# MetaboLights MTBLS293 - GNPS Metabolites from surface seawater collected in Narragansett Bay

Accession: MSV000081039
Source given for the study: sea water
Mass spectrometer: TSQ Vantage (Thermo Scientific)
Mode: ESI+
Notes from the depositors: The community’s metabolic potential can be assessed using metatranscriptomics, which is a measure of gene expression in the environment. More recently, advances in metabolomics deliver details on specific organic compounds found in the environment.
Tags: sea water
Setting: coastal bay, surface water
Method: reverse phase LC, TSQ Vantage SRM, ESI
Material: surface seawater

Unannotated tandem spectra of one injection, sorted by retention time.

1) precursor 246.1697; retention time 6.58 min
major (>50%) at m/z 186.9971.
moderate (10-50%) at m/z 229.0476.
minor (<10%) at m/z 168.8664, 227.7881, 144.1803.

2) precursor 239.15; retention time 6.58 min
major (>50%) at m/z 133.1295, 220.9965.
moderate (10-50%) at m/z 196.9952, 163.0376, 89.0161, 195.0775, 230.1046, 197.9820, 203.1655, 207.0518, 118.9829, 194.0607, 172.1337.
minor (<10%) at m/z 179.0387.

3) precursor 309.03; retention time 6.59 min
major (>50%) at m/z 267.9000, 263.1349, 291.0250.
moderate (10-50%) at m/z 300.2048, 273.2266, 276.0743, 166.1613, 292.2049, 271.2008, 200.9989, 267.2258, 246.9747.
minor (<10%) at m/z 270.3047, 245.2404.

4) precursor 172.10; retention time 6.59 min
major (>50%) at m/z 125.8752, 88.9628.
moderate (10-50%) at m/z 155.0333, 154.0462, 89.9892, 115.9601, 150.9382, 130.9295, 100.0068, 128.0326.
minor (<10%) at m/z 144.0051, 71.9451, 130.0585, 145.1843.

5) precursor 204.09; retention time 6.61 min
major (>50%) at m/z 186.0578.
moderate (10-50%) at m/z 187.1032, 162.0477, 162.9060, 125.9498, 158.0571, 168.9420, 195.0765.
minor (<10%) at m/z 145.0671, 83.0123, 124.0128, 168.0627, 146.1942, 134.0341.

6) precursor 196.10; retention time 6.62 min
major (>50%) at m/z 178.9924, 154.8534.
moderate (10-50%) at m/z 160.8682, 178.0611.
minor (<10%) at m/z 167.8833, 137.1503, 153.9687, 149.8803, 109.0309, 153.1450, 95.0178, 162.8668, 152.0541, 119.0989.

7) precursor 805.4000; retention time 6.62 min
major (>50%) at m/z 787.2502, 743.6325, 475.3423, 465.8905, 562.3809, 757.1375, 508.9654.
moderate (10-50%) at m/z 752.4353, 614.4448, 590.2189, 535.4155, 296.2574, 492.2229, 337.9011.

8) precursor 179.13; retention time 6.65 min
major (>50%) at m/z 161.0741, 121.0193, 103.0507.
moderate (10-50%) at m/z 116.9955, 150.8998, 137.9227, 58.9715, 137.0587, 151.9816, 132.9815, 158.0913, 170.0869, 164.0242.
minor (<10%) at m/z 97.0495.

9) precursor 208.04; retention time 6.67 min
major (>50%) at m/z 167.0095.
moderate (10-50%) at m/z 190.0385, 148.9653, 187.0523, 184.9793, 199.2098.
minor (<10%) at m/z 191.1533, 126.0107, 150.1709, 90.8892, 144.0965, 195.1188, 172.0750.

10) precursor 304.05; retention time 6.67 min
major (>50%) at m/z 262.9020, 286.2339.
moderate (10-50%) at m/z 272.0162, 249.1387, 297.0747, 286.8818, 281.1099, 256.9851, 285.1492, 245.8759, 295.7063, 227.9715, 295.0308, 151.0993.

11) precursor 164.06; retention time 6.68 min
major (>50%) at m/z 117.9704, 121.9428.
moderate (10-50%) at m/z 122.8753, 145.9649, 136.9821, 135.8925, 127.9997, 116.9855.
minor (<10%) at m/z 142.9190, 82.0466, 98.9600, 149.0354, 95.1202, 108.1347.

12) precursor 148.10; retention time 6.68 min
major (>50%) at m/z 129.9038, 126.9601.
moderate (10-50%) at m/z 91.1136, 102.0322, 130.9158, 112.1114, 102.8548.
minor (<10%) at m/z 103.8693, 120.0271, 115.9167.
